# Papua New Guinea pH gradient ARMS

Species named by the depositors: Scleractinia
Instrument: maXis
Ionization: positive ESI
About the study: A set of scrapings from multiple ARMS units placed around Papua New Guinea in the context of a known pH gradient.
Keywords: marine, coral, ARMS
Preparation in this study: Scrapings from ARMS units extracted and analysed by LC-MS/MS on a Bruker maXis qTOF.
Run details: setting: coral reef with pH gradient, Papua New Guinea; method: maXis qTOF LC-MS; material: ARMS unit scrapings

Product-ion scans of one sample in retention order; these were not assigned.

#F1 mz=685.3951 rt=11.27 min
BIG PEAKS (over 30%): 129.987 158.962 159.967 226.954 228.957 243.935 307.062 332.093 346.299 362.935 397.248 413.253 420.877 430.916 431.915 453.366 465.367 481.257 533.349 603.347 671.143 683.441

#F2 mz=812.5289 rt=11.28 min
BIG PEAKS (over 30%): 150.128
MID-SIZE PEAKS (5 to 30%): 95.048 135.102 150.158 151.133 200.946 226.952 265.965 266.968 283.109 333.945 336.924 337.954 378.909 401.948 404.915 447.898 469.929 601.334 602.358 607.532 744.874

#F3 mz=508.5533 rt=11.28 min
BIG PEAKS (over 30%): 158.965 197.158 226.954 240.194 242.947 243.938 268.296 271.277 313.185 344.188 351.877 371.178 375.053 417.373 438.333 439.255 440.361 465.357 469.325 498.857 505.967 506.567

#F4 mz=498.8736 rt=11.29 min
BIG PEAKS (over 30%): 158.965 226.951
MID-SIZE PEAKS (5 to 30%): 79.029 90.978 158.991 159.966 175.967 227.956 249.062 262.928 298.918 363.177 464.676 482.488
SMALL PEAKS (up to 5%): 178.917 203.081 240.231 246.184 251.056 256.953 371.162 496.563

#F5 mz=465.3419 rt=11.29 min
BIG PEAKS (over 30%): 158.964 213.115 226.953
MID-SIZE PEAKS (5 to 30%): 119.011 124.121 172.042 174.063 265.026 279.154 331.104 338.203 346.195 405.305 441.008 463.253 463.301 463.368

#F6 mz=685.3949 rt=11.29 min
BIG PEAKS (over 30%): 136.113 150.125 158.964 174.131 200.946 226.951 242.922 245.111 265.969 273.201 294.939 336.930 362.927 430.921 472.915 481.348 532.861 601.336 601.371 618.559 662.422 683.529

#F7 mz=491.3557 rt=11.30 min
BIG PEAKS (over 30%): 158.968 160.973 200.951 216.935 226.953 230.924 242.281 259.114 261.185 310.843 377.129 381.264 389.268 444.219 460.678 489.385
MID-SIZE PEAKS (5 to 30%): 205.819 319.144 361.253

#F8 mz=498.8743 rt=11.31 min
BIG PEAKS (over 30%): 158.963 226.952
MID-SIZE PEAKS (5 to 30%): 90.977 104.992 140.966 150.126 170.187 199.225 243.281 252.900 496.581 497.321
SMALL PEAKS (up to 5%): 157.079 161.012 233.042 282.317 294.934 298.927 406.910 475.239 497.281 497.370

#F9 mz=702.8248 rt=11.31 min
BIG PEAKS (over 30%): 226.951 294.939 362.926
MID-SIZE PEAKS (5 to 30%): 158.964 227.949 430.914
SMALL PEAKS (up to 5%): 136.115 166.015 228.953 267.125 282.016 294.979 295.935 432.922 434.879 465.355 466.326 491.387 566.887 571.499 632.357 638.880

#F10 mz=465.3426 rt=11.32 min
BIG PEAKS (over 30%): 135.007 158.962 160.036 212.135 226.950 264.924 270.316 279.109 399.203 463.326
MID-SIZE PEAKS (5 to 30%): 227.824 293.133 364.051 395.344 423.119 425.230 462.714

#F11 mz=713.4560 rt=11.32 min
BIG PEAKS (over 30%): 137.117 200.942 226.948 227.954 242.927 243.942 284.915 287.197 336.928 375.960 430.921 447.890 495.379 509.327 514.889 515.898 627.451 646.431 648.443 711.314 711.422 711.515

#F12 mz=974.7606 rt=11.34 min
BIG PEAKS (over 30%): 226.951 362.927 430.915 498.902 566.889 634.883
MID-SIZE PEAKS (5 to 30%): 158.965 200.948 234.116 294.939 363.936 401.937 430.963 431.919 459.882 499.907 564.325 566.949 636.862 838.880 971.636 971.726

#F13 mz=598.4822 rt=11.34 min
BIG PEAKS (over 30%): 158.964 226.951
MID-SIZE PEAKS (5 to 30%): 138.054 183.123 195.089 227.956 265.982 271.201 273.157 323.040 329.240 336.922 336.935 362.927 363.921 401.306 414.311 430.927 465.371 595.383 596.494 596.603

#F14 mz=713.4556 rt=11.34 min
BIG PEAKS (over 30%): 200.952 226.951 239.928 239.965 242.933 265.963 336.926 362.928 362.959 378.927 430.917 431.930 463.336 627.447 628.449 629.499 637.473 646.440
MID-SIZE PEAKS (5 to 30%): 268.967 397.238 601.364 682.916

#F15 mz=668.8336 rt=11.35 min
BIG PEAKS (over 30%): 226.952
MID-SIZE PEAKS (5 to 30%): 158.962 192.922 200.956 221.969 227.957 255.942 283.266 362.924 368.890 430.914 432.919 461.274 464.202 465.374 505.911 566.882 570.855 598.522 599.462 599.522 665.495

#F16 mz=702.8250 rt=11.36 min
BIG PEAKS (over 30%): 226.953 362.928
MID-SIZE PEAKS (5 to 30%): 158.966 294.943 363.933 430.917
SMALL PEAKS (up to 5%): 116.057 200.955 227.109 227.961 228.960 265.961 277.074 295.939 430.994 431.940 435.938 472.911 498.910 499.908 638.191 700.591

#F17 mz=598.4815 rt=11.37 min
BIG PEAKS (over 30%): 158.964 226.953
MID-SIZE PEAKS (5 to 30%): 200.959 233.123 235.071 237.126 294.941 329.246 357.131 362.936 383.245 395.217 397.265 420.874 430.974 456.532 497.858 511.931 528.416 541.576 595.307 596.473

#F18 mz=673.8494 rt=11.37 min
BIG PEAKS (over 30%): 158.967 200.955 226.953 265.962
MID-SIZE PEAKS (5 to 30%): 66.040 107.968 197.978 227.009 227.955 251.137 267.971 333.964 336.929 338.929 352.901 362.922 401.943 404.923 430.906 494.365 496.336 606.541

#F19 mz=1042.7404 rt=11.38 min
BIG PEAKS (over 30%): 226.952 362.928 430.915 498.900 566.892 634.879 635.893 702.867 770.862
MID-SIZE PEAKS (5 to 30%): 158.965 227.007 294.945 427.284 455.321 685.439 702.557 719.864 771.865 835.564 838.838 906.825 907.833

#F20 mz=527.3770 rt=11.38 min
BIG PEAKS (over 30%): 119.091 209.139 224.155 226.952 235.141 236.143 250.175 265.964 287.111 350.214 453.297 484.336 525.357 525.610
MID-SIZE PEAKS (5 to 30%): 140.143 172.123 184.130 199.153 213.956 216.926 226.246 459.304

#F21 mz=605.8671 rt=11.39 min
BIG PEAKS (over 30%): 129.987 200.953 226.953 265.964
MID-SIZE PEAKS (5 to 30%): 106.951 149.057 158.967 219.095 227.958 242.170 262.880 266.968 275.130 311.153 336.928 362.930 365.206 369.199 404.917 437.193 448.336 603.424

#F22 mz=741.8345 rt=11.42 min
BIG PEAKS (over 30%): 200.953 226.953 265.964 336.928 401.940 404.923 472.905
MID-SIZE PEAKS (5 to 30%): 125.023 158.968 227.943 266.975 273.255 294.941 310.925 383.062 390.169 469.929 543.250 560.949 570.865 605.533 607.538

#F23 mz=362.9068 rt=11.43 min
BIG PEAKS (over 30%): 158.963
MID-SIZE PEAKS (5 to 30%): 90.979 116.055 158.892 159.965 202.022 204.087 226.952 227.958 230.057 231.075 231.118 232.062 263.154 318.664 329.198 361.226 361.252
SMALL PEAKS (up to 5%): 345.240

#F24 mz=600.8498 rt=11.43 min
BIG PEAKS (over 30%): 158.964 226.952 362.931 430.915
MID-SIZE PEAKS (5 to 30%): 94.020 117.088 145.962 179.071 227.951 228.963 242.928 265.959 294.942 356.303 363.928 431.945 432.915 457.377 502.891 579.528 598.144 598.516

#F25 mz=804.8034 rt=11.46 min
BIG PEAKS (over 30%): 158.962 226.951 362.927 430.912 498.895 566.885
MID-SIZE PEAKS (5 to 30%): 251.883 274.010 285.089 431.346 446.885 488.889 490.863 499.908 500.883 570.995 634.872 689.149 702.874 737.544 770.856 771.849

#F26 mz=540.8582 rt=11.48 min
BIG PEAKS (over 30%): 200.953 226.950 265.957
MID-SIZE PEAKS (5 to 30%): 129.986 158.962 181.087 197.965 199.975 201.951 213.116 227.957 242.942 243.941 256.273 270.971 284.290 310.922 379.934 501.363 523.500 537.859
SMALL PEAKS (up to 5%): 348.816

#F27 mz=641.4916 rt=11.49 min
BIG PEAKS (over 30%): 200.950 216.916 226.952 242.933 243.947 281.940 311.296 315.349 574.518 639.394 639.514
MID-SIZE PEAKS (5 to 30%): 150.124 160.009 203.188 222.141 228.952 302.218 333.943 352.898 556.602 576.315 625.415

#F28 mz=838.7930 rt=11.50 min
BIG PEAKS (over 30%): 226.952 362.925 430.914
MID-SIZE PEAKS (5 to 30%): 106.954 158.966 227.125 227.950 294.939 295.940 326.004 363.931 431.916 453.183 498.902 512.822 566.884 622.998 634.868 702.846 702.880
SMALL PEAKS (up to 5%): 440.955 801.369

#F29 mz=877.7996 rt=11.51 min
BIG PEAKS (over 30%): 226.950 294.939 469.923
MID-SIZE PEAKS (5 to 30%): 151.118 160.964 242.927 244.920 327.144 333.945 336.922 362.934 401.928 404.918 430.912 451.896 470.914 472.917 537.908 540.883 541.895 608.882 673.883

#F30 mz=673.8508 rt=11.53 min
BIG PEAKS (over 30%): 129.986 200.953 226.951 265.961 606.535
MID-SIZE PEAKS (5 to 30%): 114.132 128.950 158.964 175.787 221.064 242.931 249.156 302.974 336.928 401.927 432.919 447.904 509.947 579.880 603.561 622.924 640.455

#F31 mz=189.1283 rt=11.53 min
BIG PEAKS (over 30%): 134.095 135.102 149.119
MID-SIZE PEAKS (5 to 30%): 133.090 134.971 145.072 146.092 148.106 150.124 156.844 159.086 160.108 173.104 174.129

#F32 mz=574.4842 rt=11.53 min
BIG PEAKS (over 30%): 135.013 150.125 158.968 200.947 202.053 226.950 242.932 244.920 244.980 294.929 301.172 301.213 302.970 311.928 313.032 362.266 371.214 378.907 398.870 407.345 437.203 571.442

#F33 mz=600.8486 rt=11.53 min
BIG PEAKS (over 30%): 226.948 430.916
MID-SIZE PEAKS (5 to 30%): 158.963 174.092 200.943 227.951 228.952 242.927 249.149 294.932 305.177 319.185 327.012 362.924 432.348 434.892 465.425 466.413 472.899 498.900 500.903 532.349

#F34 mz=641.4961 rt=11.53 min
BIG PEAKS (over 30%): 158.962 200.952 226.949 227.949 255.975 312.156 312.290 446.872 556.447 560.228 574.506 575.522 638.568
MID-SIZE PEAKS (5 to 30%): 140.957 311.292 336.926 362.918 375.930 483.277 567.074 601.324 639.497

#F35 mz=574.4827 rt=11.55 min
BIG PEAKS (over 30%): 158.962 167.010 174.935 197.972 200.948 226.945 232.890 236.987 239.956 242.921 267.969 301.202 307.182 309.090 343.127 352.954 371.163 437.243 531.535 566.518 571.431 572.474

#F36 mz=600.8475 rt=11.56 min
BIG PEAKS (over 30%): 158.963 226.949 430.908
MID-SIZE PEAKS (5 to 30%): 133.102 227.951 264.921 294.944 331.076 362.924 363.907 387.297 394.886 404.911 430.969 432.920 432.959 434.878 437.176 465.995 489.297 498.892 566.894

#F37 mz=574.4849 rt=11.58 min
BIG PEAKS (over 30%): 129.987 151.968 157.099 158.967 173.133 174.937 197.976 200.944 216.922 226.949 230.922 238.026 242.917 243.945 248.922 282.942 362.927 378.919 379.919 529.399 539.433 556.441

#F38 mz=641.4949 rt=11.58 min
BIG PEAKS (over 30%): 226.949 243.940 574.513
MID-SIZE PEAKS (5 to 30%): 135.000 136.114 200.987 216.924 227.947 242.923 265.965 291.040 300.963 336.939 366.214 395.220 437.173 446.139 447.890 598.495 621.419 638.391 638.605

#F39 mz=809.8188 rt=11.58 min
BIG PEAKS (over 30%): 150.126 226.952 265.960 362.930 401.930 430.916
MID-SIZE PEAKS (5 to 30%): 80.984 129.987 135.102 151.137 197.979 242.933 294.948 335.144 336.930 387.096 404.911 469.917 472.937 566.889 606.526 639.870

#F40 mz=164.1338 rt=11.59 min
BIG PEAKS (over 30%): 134.098 135.105 148.112
MID-SIZE PEAKS (5 to 30%): 94.061 103.052 107.072 118.072 119.058 120.082 121.091 122.082 132.082 136.110 147.107 149.117 150.123 162.128
SMALL PEAKS (up to 5%): 131.069 134.830

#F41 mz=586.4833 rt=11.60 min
BIG PEAKS (over 30%): 123.118 158.965 200.956 226.952 227.956 243.947
MID-SIZE PEAKS (5 to 30%): 107.968 129.990 159.104 171.122 189.156 222.183 250.162 265.968 270.985 283.309 294.939 321.234 336.929 337.921 362.926 583.501

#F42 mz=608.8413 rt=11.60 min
BIG PEAKS (over 30%): 158.962 200.953 226.952 265.964 266.967 336.930 362.927 404.917
MID-SIZE PEAKS (5 to 30%): 147.063 221.084 285.010 332.989 333.958 337.917 355.081 386.892 404.960 472.900 474.968 514.887 515.880 592.594

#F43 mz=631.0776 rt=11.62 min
BIG PEAKS (over 30%): 226.954
MID-SIZE PEAKS (5 to 30%): 158.964 562.528
SMALL PEAKS (up to 5%): 158.917 205.126 226.998 265.969 267.124 291.237 294.945 352.905 353.175 354.905 357.146 362.926 377.343 379.267 430.920 447.377 527.506 599.384 629.474

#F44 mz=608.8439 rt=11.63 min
BIG PEAKS (over 30%): 158.965 200.955 226.954 265.961 333.948 336.929 404.905 404.931
MID-SIZE PEAKS (5 to 30%): 228.957 268.943 294.941 336.979 362.926 375.960 401.930 404.029 406.923 446.886 472.918 538.427 584.870 606.720

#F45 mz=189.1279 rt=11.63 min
BIG PEAKS (over 30%): 134.098
MID-SIZE PEAKS (5 to 30%): 135.101 145.089 146.100 147.083 148.108 149.119 150.133 159.108 161.105 171.107 174.129 175.134
SMALL PEAKS (up to 5%): 173.107

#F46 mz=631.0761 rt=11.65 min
BIG PEAKS (over 30%): 226.954
MID-SIZE PEAKS (5 to 30%): 158.965 294.943 352.891 362.927
SMALL PEAKS (up to 5%): 70.955 216.918 227.957 237.111 243.106 298.929 311.933 321.136 336.910 346.201 353.176 417.322 430.912 465.210 575.323 615.527 622.876

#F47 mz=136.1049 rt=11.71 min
BIG PEAKS (over 30%): 120.081 121.088
MID-SIZE PEAKS (5 to 30%): 63.022 105.057 106.065 108.087 118.067 122.092 134.097
SMALL PEAKS (up to 5%): 93.056 93.073 94.064 104.050 107.067 109.081 119.069 123.910 124.073

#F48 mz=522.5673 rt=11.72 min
BIG PEAKS (over 30%): 130.975 181.105 208.964 251.163 252.881 254.282 263.197 270.319 276.118 276.942 291.204 296.337 329.203 366.885 385.161 385.239 418.212 464.516 467.255 483.399 502.487 519.582

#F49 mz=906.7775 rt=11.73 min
BIG PEAKS (over 30%): 226.950 362.927 430.915 498.903 566.889
MID-SIZE PEAKS (5 to 30%): 131.073 158.963 227.960 266.966 363.922 431.910 462.317 489.871 575.412 634.880 637.441 641.372 702.860 759.629 781.588 838.843 840.651

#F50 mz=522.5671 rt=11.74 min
BIG PEAKS (over 30%): 113.136 146.995 158.966 200.953 201.953 204.959 226.244 226.951 236.980 268.297 269.227 271.334 295.194 307.193 336.926 338.941 342.946 365.191 373.076 464.514 518.707 520.522

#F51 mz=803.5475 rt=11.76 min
BIG PEAKS (over 30%): 158.962 226.948 362.924 430.917 566.886
MID-SIZE PEAKS (5 to 30%): 197.976 245.106 256.960 265.958 296.943 326.890 353.312 364.985 392.927 420.892 463.060 498.901 530.856 567.902 634.885 665.506 666.568

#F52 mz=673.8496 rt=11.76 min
BIG PEAKS (over 30%): 150.126 158.958 200.953 226.949 265.961 336.929
MID-SIZE PEAKS (5 to 30%): 129.987 172.038 290.175 295.012 310.907 311.929 339.233 350.348 352.905 362.923 371.239 401.935 404.921 606.541 650.861 660.835

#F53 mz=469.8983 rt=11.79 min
BIG PEAKS (over 30%): 129.999
MID-SIZE PEAKS (5 to 30%): 90.994 131.004 158.981 197.990 199.999 200.974 209.105 226.972 260.144 265.986 336.957 344.894 348.102 388.204 425.390 467.459
SMALL PEAKS (up to 5%): 243.971

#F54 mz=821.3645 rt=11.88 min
BIG PEAKS (over 30%): 226.949 265.960 685.435 686.446 687.443
MID-SIZE PEAKS (5 to 30%): 158.960 162.127 165.085 174.932 263.194 333.950 336.919 362.938 430.910 434.889 469.935 493.308 498.893 570.847 593.269 688.457 694.839

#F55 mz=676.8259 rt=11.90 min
BIG PEAKS (over 30%): 158.962 200.945 226.949 242.921 265.967 336.928 362.924 401.935 404.908 430.929 472.891 472.923 537.905 540.887
MID-SIZE PEAKS (5 to 30%): 172.120 197.980 218.917 270.974 270.997 379.907 405.035 431.905

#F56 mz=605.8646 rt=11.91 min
BIG PEAKS (over 30%): 200.952 226.954 265.964
MID-SIZE PEAKS (5 to 30%): 108.950 129.988 158.964 184.072 197.978 230.923 327.217 333.948 348.888 362.925 378.923 400.275 436.874 467.381 518.477 531.473 571.719 574.101 587.612

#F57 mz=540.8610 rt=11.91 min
BIG PEAKS (over 30%): 200.953 226.952 265.962
MID-SIZE PEAKS (5 to 30%): 158.961 177.161 197.969 202.962 215.179 227.957 267.952 270.287 294.940 326.066 336.929 362.944 404.911 492.810 504.323 515.653 516.246 537.613 538.363

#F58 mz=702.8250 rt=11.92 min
BIG PEAKS (over 30%): 226.953 362.929
MID-SIZE PEAKS (5 to 30%): 158.964 227.957 294.940 430.915 700.572
SMALL PEAKS (up to 5%): 228.957 363.927 498.922 699.577

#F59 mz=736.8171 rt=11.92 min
BIG PEAKS (over 30%): 226.952 362.928 430.914 498.903
MID-SIZE PEAKS (5 to 30%): 158.966 259.134 277.962 294.937 394.880 432.925 446.879 566.892 598.973 601.500 601.913 634.881 665.516 672.598 702.846 702.881 703.887 733.635

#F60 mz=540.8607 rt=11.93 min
BIG PEAKS (over 30%): 200.955 226.952 265.970 336.929 430.913 447.910 538.597
MID-SIZE PEAKS (5 to 30%): 121.104 129.987 130.992 175.091 187.074 197.969 242.918 243.941 269.000 270.971 379.917 401.946 434.886 537.574 539.305
